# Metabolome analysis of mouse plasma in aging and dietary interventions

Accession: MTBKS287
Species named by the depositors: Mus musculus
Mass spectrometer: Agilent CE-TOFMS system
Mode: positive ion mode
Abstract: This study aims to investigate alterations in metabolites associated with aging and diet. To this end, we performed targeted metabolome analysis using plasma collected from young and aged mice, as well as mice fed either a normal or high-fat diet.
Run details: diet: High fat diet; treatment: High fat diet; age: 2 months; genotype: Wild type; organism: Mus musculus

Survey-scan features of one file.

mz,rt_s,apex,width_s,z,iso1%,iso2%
66.361,2643,6.6e3,6,-,-,-
66.983,2643,3.3e3,7,-,-,-
66.672,2644,4.3e3,5,-,-,-
385.291,2644,2.6e3,41,-,-,-
64.016,2644,3.6e3,17,-,-,-
182.038,2646,3.1e3,7,-,-,-
66.978,2646,3.2e3,6,-,-,-
135.027,2646,3.0e3,5,-,-,-
66.019,2647,8.9e3,3,-,-,-
107.069,2647,3.7e3,10,-,-,-
93.053,2648,8.4e3,251,-,-,-
83.149,2648,2.6e3,26,-,-,-
68.022,2648,3.9e3,4,-,-,-
66.160,2649,1.3e4,15,-,-,-
66.611,2649,4.6e3,5,-,-,-
116.986,2650,5.3e3,3,-,-,-
66.738,2650,3.9e3,5,-,-,-
87.081,2650,2.6e3,41,-,-,-
65.893,2651,1.1e4,5,-,-,-
55.037,2651,1.0e4,9,-,-,-
107.072,2651,4.0e3,3,-,-,-
69.000,2652,5.2e3,11,-,-,-
66.841,2652,3.6e3,9,-,-,-
66.860,2655,3.6e3,5,-,-,-
153.031,2656,7.2e3,183,-,-,-
66.955,2656,3.4e3,7,-,-,-
116.996,2657,5.6e3,23,-,-,-
68.019,2657,3.9e3,10,-,-,-
84.962,2657,3.6e3,50,-,-,-
182.033,2657,3.4e3,77,-,-,-
165.014,2657,2.6e3,64,-,-,-
67.190,2658,3.3e3,8,-,-,-
162.995,2658,4.1e3,41,-,-,-
135.027,2658,2.6e3,15,-,-,-
67.021,2662,3.4e3,10,-,-,-
55.037,2662,1.1e4,5,-,-,-
425.220,2662,6.9e3,11,-,-,-
68.997,2662,5.7e3,9,-,-,-
67.186,2663,3.2e3,9,-,-,-
66.437,2664,5.7e3,4,-,-,-
107.069,2666,4.2e3,8,-,-,-
66.427,2666,5.7e3,5,-,-,-
68.023,2668,4.1e3,7,-,-,-
107.073,2668,3.9e3,26,-,-,-
65.874,2668,1.1e4,5,-,-,-
66.587,2669,4.8e3,5,-,-,-
297.239,2670,2.7e3,15,-,-,-
425.213,2671,6.4e3,9,-,-,-
68.018,2671,3.9e3,7,-,-,-
66.160,2672,1.3e4,8,-,-,-
66.662,2673,4.3e3,6,-,-,-
135.027,2674,2.7e3,11,-,-,-
197.224,2676,2.7e3,11,-,-,-
66.912,2676,3.6e3,5,-,-,-
66.512,2677,5.4e3,7,-,-,-
68.017,2679,4.1e3,6,-,-,-
64.017,2679,3.7e3,39,-,-,-
151.095,2680,4.4e3,96,-,-,-
116.997,2681,5.3e3,7,-,-,-
135.023,2681,3.1e3,15,-,-,-
297.239,2682,2.8e3,9,-,-,-
68.078,2682,2.6e3,7,-,-,-
377.330,2683,3.3e3,291,-,-,-
66.427,2686,5.8e3,6,-,-,-
66.907,2687,3.5e3,5,-,-,-
116.996,2688,5.7e3,8,-,-,-
66.757,2688,4.0e3,7,-,-,-
66.028,2688,9.2e3,5,-,-,-
162.991,2689,3.7e3,6,-,-,-
151.088,2690,3.9e3,5,-,-,-
67.016,2690,3.1e3,4,-,-,-
153.035,2690,5.8e3,5,-,-,-
97.171,2692,5.7e3,79,-,-,-
64.019,2692,3.1e3,9,-,-,-
68.072,2692,2.8e3,8,-,-,-
385.291,2692,2.6e3,34,-,-,-
425.220,2693,7.1e3,5,-,-,-
183.211,2693,2.6e3,212,-,-,-
67.163,2694,4.1e3,7,-,-,-
151.095,2694,3.8e3,15,-,-,-
135.027,2694,3.1e3,43,-,-,-
87.081,2694,2.8e3,30,-,-,-
64.980,2694,2.7e3,5,-,-,-
107.069,2695,3.6e3,3,-,-,-
66.672,2696,4.3e3,5,-,-,-
66.408,2697,5.9e3,7,-,-,-
83.149,2698,2.8e3,33,-,-,-
64.984,2698,2.8e3,9,-,-,-
116.991,2698,5.5e3,5,-,-,-
66.700,2698,4.1e3,6,-,-,-
162.996,2700,4.2e3,17,-,-,-
66.917,2700,3.4e3,9,-,-,-
425.213,2700,6.8e3,33,-,-,-
68.021,2702,3.9e3,7,-,-,-
67.021,2702,3.3e3,11,-,-,-
67.181,2703,3.4e3,5,-,-,-
66.503,2704,5.1e3,5,-,-,-
66.160,2704,1.3e4,9,-,-,-
66.029,2704,8.8e3,7,-,-,-
107.069,2704,4.0e3,15,-,-,-
66.644,2705,4.3e3,4,-,-,-
117.010,2706,2.8e3,5,-,-,-
151.088,2706,3.7e3,5,-,-,-
125.039,2706,2.8e3,109,-,-,-
66.019,2707,8.9e3,5,-,-,-
64.980,2707,2.7e3,13,-,-,-
65.921,2709,9.9e3,4,-,-,-
297.239,2710,2.7e3,6,-,-,-
162.991,2710,5.4e3,3,-,-,-
84.962,2710,3.1e3,72,-,-,-
65.940,2712,9.5e3,7,-,-,-
66.230,2712,8.4e3,5,-,-,-
68.076,2712,3.0e3,3,-,-,-
385.291,2712,2.6e3,63,-,-,-
162.996,2714,4.1e3,10,-,-,-
65.921,2716,9.8e3,5,-,-,-
65.968,2716,9.5e3,9,-,-,-
107.073,2716,3.7e3,13,-,-,-
67.026,2716,3.3e3,6,-,-,-
165.059,2718,4.8e3,7,-,-,-
66.629,2719,4.6e3,5,-,-,-
182.038,2719,2.8e3,10,-,-,-
425.213,2720,6.7e3,22,-,-,-
65.939,2720,9.9e3,9,-,-,-
83.149,2722,2.7e3,5,-,-,-
162.991,2724,3.4e3,5,-,-,-
66.371,2724,6.4e3,7,-,-,-
66.253,2725,7.7e3,3,-,-,-
97.171,2725,4.0e3,17,-,-,-
297.239,2725,2.9e3,12,-,-,-
135.023,2726,2.9e3,11,-,-,-
165.063,2726,5.0e3,8,-,-,-
65.869,2727,1.1e4,4,-,-,-
66.898,2728,3.4e3,5,-,-,-
66.940,2728,3.3e3,3,-,-,-
68.020,2729,3.9e3,3,-,-,-
64.019,2730,3.3e3,7,-,-,-
67.021,2731,3.1e3,3,-,-,-
83.149,2732,2.8e3,11,-,-,-
97.171,2732,9.0e3,119,-,-,-
377.323,2734,3.3e3,5,-,-,-
66.747,2734,3.9e3,5,-,-,-
66.648,2735,4.4e3,3,-,-,-
66.573,2736,4.7e3,7,-,-,-
66.964,2736,3.2e3,9,-,-,-
107.069,2737,3.6e3,10,-,-,-
297.239,2738,2.6e3,15,-,-,-
425.220,2739,7.0e3,7,-,-,-
66.940,2741,3.2e3,5,-,-,-
65.893,2742,1.0e4,8,-,-,-
66.160,2745,1.3e4,9,-,-,-
65.958,2745,8.9e3,5,-,-,-
66.024,2745,8.8e3,9,-,-,-
125.039,2745,2.9e3,75,-,-,-
66.230,2747,8.0e3,3,-,-,-
182.033,2747,3.2e3,74,-,-,-
66.277,2750,7.1e3,7,-,-,-
69.059,2750,6.8e3,7,-,-,-
162.990,2750,4.5e3,10,-,-,-
66.747,2750,4.0e3,9,-,-,-
68.023,2750,3.9e3,13,-,-,-
67.180,2750,3.3e3,7,-,-,-
425.220,2751,7.2e3,13,-,-,-
425.212,2752,6.7e3,13,-,-,-
66.879,2752,3.4e3,5,-,-,-
297.239,2754,2.7e3,5,-,-,-
135.027,2754,3.3e3,23,-,-,-
68.072,2755,2.6e3,6,-,-,-
66.526,2756,5.2e3,5,-,-,-
66.757,2756,3.9e3,6,-,-,-
66.314,2756,6.8e3,7,-,-,-
66.352,2756,6.3e3,5,-,-,-
162.995,2759,5.1e3,45,-,-,-
297.239,2760,2.6e3,3,-,-,-
425.212,2761,6.5e3,5,-,-,-
66.160,2762,1.3e4,9,-,-,-
66.371,2762,6.2e3,5,-,-,-
66.601,2762,4.8e3,7,-,-,-
66.625,2762,4.4e3,7,-,-,-
267.228,2763,2.7e3,43,-,-,-
116.996,2764,5.5e3,6,-,-,-
107.069,2764,3.6e3,9,-,-,-
65.883,2764,1.0e4,5,-,-,-
66.747,2764,4.1e3,7,-,-,-
65.996,2765,8.9e3,7,-,-,-
457.353,2765,3.1e3,217,-,-,-
55.037,2766,1.0e4,3,-,-,-
67.025,2768,3.2e3,7,-,-,-
66.662,2768,4.5e3,8,-,-,-
75.080,2772,6.1e3,535,-,-,-
153.031,2773,6.5e3,17,-,-,-
68.072,2773,2.7e3,3,-,-,-
151.095,2774,4.2e3,69,-,-,-
162.991,2774,3.9e3,9,-,-,-
153.035,2775,6.2e3,10,-,-,-
116.996,2775,4.9e3,7,-,-,-
297.245,2775,2.6e3,15,-,-,-
425.220,2776,7.3e3,23,-,-,-
67.200,2776,3.3e3,8,-,-,-
116.986,2777,4.3e3,5,-,-,-
151.088,2779,3.9e3,4,-,-,-
66.521,2780,5.2e3,5,-,-,-
97.216,2780,3.5e3,6,-,-,-
297.239,2780,3.1e3,22,-,-,-
66.837,2782,3.9e3,11,-,-,-
425.213,2785,6.5e3,11,-,-,-
68.019,2785,3.9e3,7,-,-,-
66.305,2786,6.9e3,8,-,-,-
116.996,2786,5.5e3,7,-,-,-
66.615,2786,4.6e3,9,-,-,-
67.285,2786,2.7e3,7,-,-,-
311.254,2787,5.2e3,297,-,-,-
66.550,2787,4.8e3,4,-,-,-
151.095,2787,4.1e3,31,-,-,-
67.030,2790,3.1e3,5,-,-,-
66.757,2791,3.8e3,3,-,-,-
487.359,2792,3.1e3,43,-,-,-
116.996,2792,5.6e3,5,-,-,-
64.017,2792,3.9e3,151,-,-,-
66.160,2794,1.3e4,7,-,-,-
65.869,2794,1.1e4,7,-,-,-
425.213,2796,6.5e3,10,-,-,-
68.019,2796,3.8e3,6,-,-,-
66.437,2798,5.6e3,5,-,-,-
66.785,2798,3.9e3,9,-,-,-
66.418,2799,5.9e3,6,-,-,-
385.291,2800,2.6e3,38,-,-,-
66.390,2801,6.2e3,6,-,-,-
68.072,2801,2.7e3,11,-,-,-
135.027,2802,3.1e3,41,-,-,-
297.239,2802,2.7e3,8,-,-,-
66.870,2802,3.6e3,4,-,-,-
66.160,2803,1.3e4,7,-,-,-
66.606,2803,4.7e3,5,-,-,-
67.261,2803,2.9e3,5,-,-,-
162.991,2804,3.7e3,5,-,-,-
68.022,2806,4.1e3,17,-,-,-
67.025,2808,3.3e3,5,-,-,-
65.948,2808,9.6e3,5,-,-,-
425.220,2810,6.8e3,29,1,25,-
66.955,2811,3.4e3,9,-,-,-
182.033,2812,3.1e3,9,-,-,-
162.995,2813,4.3e3,59,-,-,-
67.167,2814,3.3e3,4,-,-,-
55.037,2815,1.0e4,5,-,-,-
67.313,2815,2.7e3,7,-,-,-
66.028,2816,8.9e3,7,-,-,-
67.016,2817,3.3e3,9,-,-,-
66.160,2818,1.3e4,6,-,-,-
68.076,2818,2.8e3,15,-,-,-
158.089,2819,3.3e3,737,-,-,-
182.038,2819,2.7e3,3,-,-,-
151.095,2820,4.0e3,29,-,-,-
66.973,2820,3.2e3,3,-,-,-
107.069,2821,3.6e3,10,-,-,-
66.841,2822,3.6e3,5,-,-,-
297.245,2822,2.7e3,5,-,-,-
65.869,2824,1.1e4,7,-,-,-
55.037,2824,1.1e4,16,-,-,-
425.213,2824,7.0e3,22,-,-,-
68.018,2826,3.9e3,14,-,-,-
67.002,2826,3.1e3,5,-,-,-
87.080,2827,2.6e3,14,-,-,-
107.072,2830,3.9e3,23,-,-,-
66.752,2832,3.9e3,7,-,-,-
67.025,2832,3.1e3,9,-,-,-
66.898,2832,3.5e3,8,-,-,-
66.024,2834,8.7e3,4,-,-,-
68.024,2834,4.1e3,6,-,-,-
68.072,2834,2.6e3,4,-,-,-
66.823,2834,3.7e3,11,-,-,-
87.080,2834,2.8e3,11,-,-,-
134.997,2835,6.9e3,67,-,-,-
116.986,2836,8.2e3,14,-,-,-
162.991,2836,7.1e3,11,-,-,-
153.034,2836,6.7e3,15,-,-,-
66.390,2836,6.1e3,5,-,-,-
165.063,2836,5.8e3,227,-,-,-
84.962,2836,3.9e3,15,-,-,-
111.991,2836,3.0e3,3,-,-,-
66.418,2836,5.9e3,5,-,-,-
66.653,2836,4.4e3,9,-,-,-
67.021,2837,3.2e3,15,-,-,-
182.033,2837,3.1e3,27,-,-,-
67.370,2837,2.6e3,5,-,-,-
66.343,2838,6.5e3,8,-,-,-
117.010,2840,2.7e3,7,-,-,-
267.228,2840,2.6e3,57,-,-,-
66.988,2841,3.4e3,4,-,-,-
68.019,2842,4.1e3,7,-,-,-
68.071,2842,2.6e3,7,-,-,-
385.291,2843,2.9e3,41,-,-,-
153.031,2844,6.9e3,76,-,-,-
297.245,2844,2.6e3,11,-,-,-
66.230,2845,8.5e3,5,-,-,-
425.213,2845,6.6e3,8,-,-,-
84.962,2846,2.9e3,24,-,-,-
68.076,2846,2.7e3,7,-,-,-
65.818,2846,1.2e4,6,-,-,-
66.677,2846,4.2e3,5,-,-,-
162.995,2846,4.0e3,18,-,-,-
64.019,2846,2.8e3,3,-,-,-
66.869,2847,3.5e3,9,-,-,-
66.521,2849,5.3e3,13,-,-,-
116.996,2850,5.2e3,21,-,-,-
68.018,2851,4.3e3,5,-,-,-
66.160,2852,1.3e4,17,-,-,-
425.220,2852,7.1e3,5,-,-,-
66.502,2853,5.1e3,7,-,-,-
68.022,2854,4.0e3,4,-,-,-
66.615,2855,4.5e3,7,-,-,-
66.559,2858,4.9e3,3,-,-,-
66.841,2858,3.6e3,9,-,-,-
297.239,2859,2.9e3,59,-,-,-
135.002,2860,5.2e3,6,-,-,-
66.898,2861,3.5e3,7,-,-,-
425.220,2864,6.8e3,15,-,-,-
66.418,2864,5.9e3,6,-,-,-
68.022,2865,3.8e3,5,-,-,-
66.823,2865,3.7e3,5,-,-,-
66.940,2865,3.4e3,4,-,-,-
68.998,2869,5.9e3,250,-,-,-
66.676,2870,4.2e3,5,-,-,-
68.076,2871,2.8e3,10,-,-,-
116.986,2872,4.7e3,5,-,-,-
68.016,2872,4.5e3,5,-,-,-
66.625,2872,4.4e3,5,-,-,-
425.213,2874,6.2e3,4,-,-,-
66.822,2874,3.8e3,9,-,-,-
66.286,2875,7.8e3,6,-,-,-
84.962,2876,3.2e3,9,-,-,-
66.667,2878,4.7e3,7,-,-,-
162.991,2878,4.0e3,8,-,-,-
66.230,2879,8.3e3,3,-,-,-
66.695,2880,4.1e3,7,-,-,-
66.483,2880,5.6e3,7,-,-,-
65.911,2882,1.0e4,5,-,-,-
68.017,2884,4.1e3,5,-,-,-
66.780,2884,3.8e3,5,-,-,-
182.033,2884,3.2e3,61,-,-,-
66.253,2886,8.1e3,12,-,-,-
67.138,2888,4.2e3,10,-,-,-
66.851,2888,3.5e3,6,-,-,-
66.936,2888,3.5e3,5,-,-,-
64.984,2889,2.7e3,5,-,-,-
162.995,2890,4.4e3,35,-,-,-
67.247,2890,2.7e3,7,-,-,-
65.799,2891,1.2e4,6,-,-,-
107.072,2891,4.2e3,51,-,-,-
67.285,2892,2.6e3,6,-,-,-
66.502,2892,5.3e3,5,-,-,-
64.017,2892,3.6e3,65,-,-,-
66.465,2893,5.6e3,5,-,-,-
66.305,2895,7.1e3,13,-,-,-
457.346,2895,2.7e3,5,-,-,-
116.986,2896,4.6e3,7,-,-,-
68.017,2896,3.8e3,11,-,-,-
66.799,2896,3.7e3,6,-,-,-
425.220,2897,6.9e3,34,-,-,-
116.996,2897,5.6e3,33,-,-,-
55.037,2898,1.1e4,16,-,-,-
153.034,2903,6.2e3,9,-,-,-
135.023,2903,3.0e3,7,-,-,-
66.160,2904,1.3e4,21,-,-,-
68.020,2904,4.3e3,28,-,-,-
66.842,2904,3.4e3,7,-,-,-
267.228,2904,2.6e3,5,-,-,-
67.002,2906,3.3e3,5,-,-,-
66.568,2906,4.9e3,5,-,-,-
182.038,2906,2.7e3,5,-,-,-
66.253,2907,7.7e3,7,-,-,-
151.089,2907,4.1e3,7,-,-,-
66.889,2907,3.3e3,5,-,-,-
67.190,2908,3.2e3,4,-,-,-
69.000,2910,5.0e3,7,-,-,-
67.295,2911,2.7e3,9,-,-,-
425.213,2912,7.0e3,10,-,-,-
93.053,2912,5.9e3,47,-,-,-
65.972,2913,9.0e3,6,-,-,-
125.039,2913,2.9e3,209,-,-,-
66.465,2914,5.5e3,7,-,-,-
66.851,2914,3.7e3,5,-,-,-
66.033,2916,8.5e3,4,-,-,-
66.874,2918,3.8e3,12,-,-,-
67.266,2918,2.7e3,5,-,-,-
65.818,2918,1.2e4,5,-,-,-
65.944,2918,9.3e3,9,-,-,-
69.000,2918,4.6e3,5,-,-,-
153.031,2919,7.0e3,67,-,-,-
162.995,2920,4.7e3,26,-,-,-
66.230,2920,8.2e3,11,-,-,-
65.837,2921,1.1e4,5,-,-,-
425.213,2921,6.7e3,9,-,-,-
66.728,2921,3.9e3,6,-,-,-
107.069,2921,3.6e3,8,-,-,-
67.238,2921,2.8e3,11,-,-,-
457.353,2922,3.1e3,53,-,-,-
116.996,2923,5.3e3,7,-,-,-
97.171,2924,5.7e3,80,-,-,-
83.149,2924,2.8e3,43,-,-,-
